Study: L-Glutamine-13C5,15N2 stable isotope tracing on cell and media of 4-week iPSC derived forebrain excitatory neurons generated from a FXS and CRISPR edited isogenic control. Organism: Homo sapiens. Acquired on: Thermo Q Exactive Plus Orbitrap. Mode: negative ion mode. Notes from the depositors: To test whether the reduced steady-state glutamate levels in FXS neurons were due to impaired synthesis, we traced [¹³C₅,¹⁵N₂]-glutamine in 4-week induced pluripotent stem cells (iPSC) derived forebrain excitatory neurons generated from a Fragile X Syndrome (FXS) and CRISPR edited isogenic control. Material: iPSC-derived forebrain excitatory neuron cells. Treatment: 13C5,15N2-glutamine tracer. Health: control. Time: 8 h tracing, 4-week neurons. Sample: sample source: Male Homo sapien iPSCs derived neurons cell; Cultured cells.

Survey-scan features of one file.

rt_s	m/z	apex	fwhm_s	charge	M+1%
877	160.087	1.0e5	6	-	-
877	236.079	1.0e5	19	-	-
877	274.095	9.5e4	12	-	-
878	165.077	3.8e5	46	-	-
878	126.030	3.4e5	30	-	-
878	176.082	3.3e5	33	-	-
878	180.041	2.6e5	27	-	-
878	122.071	2.6e5	26	-	-
878	220.084	2.4e5	30	-	-
878	123.038	2.4e5	32	-	-
878	194.056	2.4e5	27	-	-
878	239.105	2.3e5	32	-	-
878	137.054	2.3e5	29	-	-
878	176.065	2.0e5	33	-	-
878	174.030	1.7e5	29	-	-
878	107.060	1.6e5	27	-	-
878	198.042	1.4e5	23	-	-
878	123.066	1.3e5	69	-	-
878	99.055	1.3e5	19	-	-
878	140.034	1.2e5	26	-	-
878	122.054	1.2e5	38	-	-
878	195.067	1.2e5	33	-	-
878	223.083	1.2e5	16	-	-
878	156.942	1.2e5	65	-	-
878	85.003	1.2e5	16	-	-
878	192.052	1.1e5	7	-	-
878	84.044	1.1e5	6	-	-
878	154.086	1.0e5	65	-	-
878	256.121	9.8e4	10	-	-
878	158.126	9.7e4	16	-	-
880	158.035	4.9e5	49	-	-
880	213.078	3.4e5	55	-	-
880	117.045	2.9e5	30	-	-
880	158.054	2.0e5	32	-	-
880	188.082	1.8e5	27	-	-
880	131.043	1.7e5	29	-	-
880	147.019	1.3e5	6	-	-
880	181.051	1.2e5	12	-	-
880	148.070	1.1e5	9	-	-
880	136.039	9.5e4	6	-	-
880	225.089	4.0e5	29	-	-
880	267.100	2.1e5	13	-	-
880	251.105	1.5e5	29	-	-
880	249.089	1.1e5	26	-	-
881	241.084	3.6e5	26	-	-
881	255.100	3.4e5	26	-	-
881	243.100	3.2e5	27	-	-
881	229.084	3.2e5	15	1	4
881	170.046	3.2e5	29	-	-
881	230.068	2.7e5	27	1	4
881	242.105	2.5e5	27	1	6
881	172.070	2.1e5	33	-	-
881	221.068	1.9e5	25	-	-
881	257.116	1.9e5	27	-	-
881	282.111	1.7e5	16	-	-
881	273.111	1.7e5	26	-	-
881	234.099	1.7e5	27	-	-
881	201.041	1.7e5	30	-	-
881	108.032	1.7e5	30	-	-
881	231.089	1.7e5	27	-	-
881	285.111	1.4e5	9	-	-
881	207.052	1.4e5	49	-	-
881	196.072	1.3e5	19	-	-
881	238.073	1.3e5	26	-	-
881	239.069	1.3e5	26	-	-
881	169.061	1.3e5	26	-	-
881	248.079	1.2e5	27	-	-
881	266.116	1.2e5	14	-	-
881	296.127	1.1e5	19	-	-
881	244.120	1.1e5	9	-	-
881	227.094	1.1e5	26	-	-
881	250.094	1.0e5	4	-	-
881	280.096	1.0e5	26	-	-
881	93.027	1.0e5	20	-	-
881	256.095	9.9e4	14	-	-
881	287.127	9.9e4	4	-	-
881	300.122	9.9e4	4	-	-
881	156.066	9.7e4	7	-	-
881	310.106	9.6e4	4	-	-
881	253.121	9.5e4	6	-	-
881	185.118	9.5e4	25	-	-
881	297.111	9.3e4	27	-	-
881	235.074	9.3e4	14	-	-
881	298.106	9.0e4	22	-	-
881	279.100	8.9e4	16	1	19
881	251.069	8.8e4	4	-	-
881	260.079	8.7e4	28	-	-
881	240.100	8.7e4	17	-	-
881	284.127	8.7e4	17	-	-
881	308.127	8.6e4	22	-	-
884	213.186	1.0e5	10	-	-
886	174.954	1.1e5	58	-	-
887	78.958	8.7e4	13	-	-
896	186.067	2.1e5	53	-	-
896	161.035	1.3e5	22	-	-
896	181.051	1.3e5	25	-	-
896	270.100	1.2e5	4	-	-
896	265.085	1.1e5	4	-	-
896	195.088	1.1e5	7	-	-
896	214.109	1.0e5	22	-	-
896	122.054	1.0e5	9	-	-
896	260.079	9.8e4	14	-	-
896	134.054	9.7e4	20	-	-
896	147.019	9.6e4	14	-	-
896	93.000	8.7e4	17	-	-
897	124.014	1.4e5	25	-	-
897	186.041	1.4e5	19	-	-
897	122.043	1.2e5	46	-	-
897	125.023	1.1e5	48	-	-
897	226.085	1.1e5	7	-	-
897	112.003	1.1e5	9	-	-
897	119.048	8.8e4	7	-	-
900	117.020	5.2e5	14	-	-
900	138.019	1.2e5	56	-	-
900	219.052	9.7e4	23	-	-
900	198.041	9.1e4	13	-	-
902	216.052	1.1e5	17	-	-
902	188.939	9.1e4	7	-	-
906	117.020	5.6e5	6	-	-
906	175.025	1.3e5	19	-	-
906	171.030	1.3e5	20	-	-
906	143.045	1.1e5	9	-	-
906	228.053	1.0e5	6	-	-
906	154.025	1.0e5	6	-	-
906	112.003	9.6e4	6	-	-
906	96.019	8.7e4	6	-	-
906	247.095	8.6e4	6	-	-
907	195.052	1.1e5	30	-	-
912	117.927	1.0e5	23	-	-
912	215.009	9.7e4	40	-	-
913	406.903	1.5e5	174	-	-
915	117.020	2.1e5	6	-	-
915	216.052	1.1e5	6	-	-
916	234.872	1.0e5	46	-	-
916	195.905	9.1e4	20	-	-
916	93.000	8.9e4	13	-	-
917	134.046	3.7e5	32	-	-
917	328.925	1.6e5	136	-	-
919	212.075	1.2e5	43	-	-
919	133.013	8.9e4	27	-	-
922	76.987	1.2e5	16	-	-
923	117.020	4.8e5	13	-	-
923	92.013	1.1e5	13	-	-
923	201.041	1.1e5	10	-	-
923	141.020	1.0e5	12	-	-
923	204.052	9.8e4	12	-	-
923	124.014	9.3e4	13	-	-
923	240.100	8.9e4	4	-	-
926	187.081	8.9e4	22	-	-
926	80.010	8.8e4	16	-	-
928	207.052	1.1e5	10	-	-
928	216.052	1.1e5	12	-	-
928	233.068	9.8e4	12	-	-
928	211.062	9.6e4	10	-	-
928	132.031	9.3e4	9	-	-
928	96.019	9.1e4	12	-	-
929	170.071	9.7e4	10	-	-
930	278.116	9.3e4	4	-	-
932	158.126	1.0e5	36	-	-
932	131.070	8.7e4	7	-	-
935	188.939	9.4e4	25	-	-
941	250.948	1.1e5	69	-	-
942	326.137	1.0e5	12	-	-
942	321.122	1.0e5	13	-	-
942	264.110	8.7e4	10	-	-
943	185.083	7.5e5	35	-	-
943	212.094	7.4e5	30	-	-
943	230.104	6.5e5	10	-	-
943	213.078	6.4e5	30	-	-
943	229.084	5.5e5	32	-	-
943	189.041	5.4e5	35	-	-
943	192.077	4.9e5	33	-	-
943	220.084	4.6e5	26	-	-
943	237.089	4.3e5	10	-	-
943	231.089	4.0e5	10	-	-
943	227.068	3.8e5	29	-	-
943	188.093	3.8e5	35	-	-
943	257.116	3.4e5	10	-	-
943	95.060	3.2e5	36	-	-
943	206.057	3.1e5	9	-	-
943	257.079	3.0e5	10	-	-
943	202.062	3.0e5	10	-	-
943	254.105	2.6e5	26	-	-
943	196.072	2.6e5	12	-	-
943	137.071	2.5e5	35	-	-
943	195.067	2.4e5	12	-	-
943	224.058	2.3e5	7	-	-
943	227.093	2.2e5	10	-	-
943	247.084	2.2e5	11	-	-
943	262.095	2.1e5	28	-	-
943	214.109	2.0e5	33	-	-
943	225.078	1.8e5	10	-	-
943	298.106	1.8e5	10	-	-
943	208.062	1.8e5	16	-	-
943	247.095	1.7e5	13	-	-
943	280.096	1.7e5	33	-	-
943	324.122	1.7e5	10	-	-
943	308.127	1.7e5	12	-	-
943	272.116	1.7e5	11	-	-
943	256.095	1.7e5	16	-	-
943	287.127	1.6e5	10	-	-
943	235.074	1.6e5	10	-	-
943	245.116	1.5e5	16	-	-
943	253.121	1.4e5	10	-	-
943	276.100	1.4e5	4	-	-
943	286.095	1.4e5	4	-	-
943	289.106	1.4e5	9	-	-
943	254.080	1.3e5	9	-	-
943	310.106	1.3e5	12	-	-
943	288.111	1.3e5	4	-	-
943	284.115	1.3e5	4	-	-
943	277.106	1.3e5	4	-	-
943	231.052	1.3e5	4	-	-
943	236.094	1.2e5	6	-	-
943	238.110	1.2e5	4	-	-
943	295.095	1.2e5	7	-	-
943	314.137	1.2e5	4	-	-
944	269.116	3.0e5	33	1	7
944	285.111	2.9e5	10	-	-
944	281.116	2.2e5	12	-	-
944	260.115	2.1e5	10	-	-
944	283.095	2.1e5	10	-	-
944	223.083	2.1e5	32	-	-
944	249.089	1.8e5	12	-	-
944	301.106	1.7e5	6	-	-
944	268.084	1.5e5	6	-	-
944	261.111	1.4e5	10	-	-
944	292.096	1.4e5	6	1	14
944	299.126	1.3e5	13	-	-
945	203.093	7.6e5	32	-	-
945	135.067	7.6e5	33	-	-
945	156.056	7.5e5	30	-	-
945	219.088	7.5e5	12	-	-
945	183.067	7.5e5	30	-	-
945	226.073	7.4e5	10	-	-
945	185.046	7.4e5	12	-	-
945	213.089	7.3e5	32	-	-
945	96.055	7.2e5	33	-	-
945	190.062	7.1e5	30	-	-
945	200.094	7.1e5	35	-	-
945	161.082	7.1e5	33	-	-
945	164.082	7.1e5	33	-	-
945	172.051	7.1e5	33	-	-
945	191.093	7.0e5	30	-	-
945	217.073	7.0e5	32	-	-
945	174.078	7.0e5	33	-	-
945	225.089	6.9e5	10	1	19
945	151.061	6.9e5	35	-	-
945	241.084	6.8e5	10	1	4
945	142.040	6.7e5	33	-	-
945	243.100	6.7e5	10	1	4
945	154.061	6.6e5	35	-	-
945	162.078	6.5e5	33	-	-
945	176.057	6.5e5	32	-	-
945	155.035	6.5e5	10	-	-
945	76.003	6.4e5	32	-	-
945	230.068	6.4e5	10	1	3
945	165.077	6.4e5	32	-	-
945	218.068	6.4e5	30	-	-
945	169.051	6.4e5	30	-	-
945	143.035	6.2e5	32	-	-
945	158.071	6.1e5	32	-	-
945	119.060	5.9e5	35	-	-
945	165.041	5.9e5	30	-	-
945	170.046	5.7e5	12	-	-
945	115.029	5.7e5	10	-	-
945	211.073	5.6e5	32	-	-
945	255.100	5.6e5	32	-	-
945	199.073	5.6e5	32	-	-
945	242.105	5.5e5	10	1	4
945	215.093	5.5e5	10	-	-
945	146.046	5.2e5	12	-	-
945	176.082	5.1e5	35	-	-
945	240.089	5.0e5	12	-	-
945	253.084	4.9e5	10	-	-
945	246.100	4.9e5	11	1	4
945	144.019	4.8e5	29	-	-
945	186.067	4.8e5	12	-	-
945	212.057	4.8e5	30	-	-
945	182.046	4.7e5	10	-	-
945	259.095	4.5e5	10	-	-
945	258.100	4.5e5	10	-	-
945	215.057	4.4e5	30	-	-
945	223.074	4.2e5	9	-	-
945	206.068	4.2e5	17	-	-
945	180.041	4.2e5	30	-	-
945	194.056	4.1e5	30	-	-
945	178.073	4.1e5	32	-	-
945	167.057	4.0e5	32	-	-
945	267.100	3.9e5	10	-	-
945	282.111	3.9e5	9	-	-
945	201.089	3.8e5	32	-	-
945	181.072	3.7e5	33	-	-
945	115.050	3.7e5	36	-	-
945	224.094	3.7e5	10	1	6
945	229.073	3.6e5	10	-	-
945	164.057	3.6e5	33	-	-
945	216.052	3.5e5	30	-	-
945	149.082	3.5e5	24	-	-
945	126.019	3.5e5	33	-	-
945	201.041	3.4e5	24	-	-
945	242.068	3.4e5	10	-	-
945	197.057	3.4e5	10	-	-
945	268.095	3.3e5	10	-	-
945	192.041	3.3e5	12	-	-
945	273.111	3.3e5	10	-	-
945	221.068	3.3e5	32	-	-
945	234.099	3.3e5	12	-	-
945	112.003	3.2e5	9	-	-
945	215.068	3.2e5	32	-	-
945	227.105	3.2e5	21	-	-
945	235.083	3.2e5	10	-	-
945	256.084	3.2e5	10	-	-
945	239.105	3.1e5	33	-	-
945	127.014	3.1e5	35	-	-
945	260.079	3.1e5	10	-	-
945	198.042	3.1e5	10	-	-
945	187.073	3.1e5	24	-	-
945	153.066	3.1e5	32	-	-
945	197.083	3.1e5	30	-	-
945	209.067	3.0e5	29	-	-
945	252.100	3.0e5	10	-	-
945	188.082	3.0e5	32	-	-
945	211.062	2.9e5	12	-	-
945	217.084	2.9e5	33	-	-
945	245.079	2.8e5	10	-	-
945	165.030	2.8e5	10	-	-
945	204.052	2.8e5	32	-	-
945	141.020	2.7e5	30	-	-
945	174.030	2.7e5	33	-	-
945	219.052	2.7e5	10	-	-
945	192.088	2.7e5	12	-	-
945	181.051	2.7e5	9	-	-
945	170.072	2.7e5	12	-	-
945	233.068	2.7e5	10	-	-
945	129.045	2.6e5	10	-	-
945	195.052	2.6e5	10	-	-
945	239.069	2.6e5	11	-	-
945	238.073	2.5e5	10	-	-
945	208.072	2.5e5	10	-	-
945	274.095	2.4e5	6	-	-
945	294.111	2.4e5	10	1	6
945	270.100	2.4e5	10	-	-
945	222.078	2.4e5	10	-	-
945	96.019	2.4e5	30	-	-
945	197.046	2.3e5	20	-	-
945	269.080	2.2e5	10	-	-
945	252.089	2.1e5	10	-	-
945	238.084	2.1e5	10	-	-
945	203.068	2.1e5	12	-	-
945	217.109	2.1e5	10	-	-
945	185.057	2.0e5	17	-	-
945	228.052	2.0e5	10	-	-
945	199.098	2.0e5	26	-	-
945	233.104	1.9e5	10	-	-
945	179.093	1.9e5	33	-	-
945	151.014	1.9e5	7	-	-
945	194.093	1.8e5	6	-	-
945	250.085	1.8e5	7	-	-
945	284.127	1.8e5	8	-	-
945	226.084	1.8e5	10	-	-
945	184.051	1.8e5	9	-	-
945	296.127	1.7e5	10	-	-
945	309.111	1.7e5	6	-	-
945	297.111	1.7e5	10	-	-
945	213.053	1.6e5	9	-	-
945	237.099	1.6e5	4	-	-
945	236.079	1.6e5	10	-	-
945	286.106	1.6e5	6	-	-
945	102.055	1.5e5	75	-	-
945	272.079	1.5e5	10	-	-
945	284.090	1.5e5	4	-	-
945	275.090	1.5e5	16	-	-
945	241.073	1.4e5	4	-	-
945	278.116	1.4e5	10	1	10
945	300.122	1.4e5	9	-	-
945	241.121	1.4e5	6	-	-
945	315.122	1.3e5	7	-	-
945	283.132	1.3e5	9	-	-
945	231.063	1.3e5	4	-	-
945	291.111	1.3e5	4	-	-
945	249.099	1.3e5	9	-	-
945	232.120	1.2e5	6	-	-
945	295.131	1.2e5	4	-	-
945	309.122	1.2e5	10	-	-
945	306.111	1.2e5	10	1	19
945	271.095	3.5e5	10	-	-
945	266.116	1.6e5	20	-	-
945	256.121	1.2e5	10	-	-
946	112.039	7.7e5	35	-	-
946	127.050	7.5e5	35	-	-
946	118.004	7.2e5	10	-	-
946	232.084	6.9e5	32	1	4
946	98.035	6.7e5	35	-	-
946	104.024	6.2e5	30	-	-
946	97.003	6.2e5	33	-	-
946	180.077	6.0e5	30	-	-
946	126.030	5.8e5	30	-	-
946	141.030	5.8e5	32	-	-
946	244.084	5.8e5	10	1	4
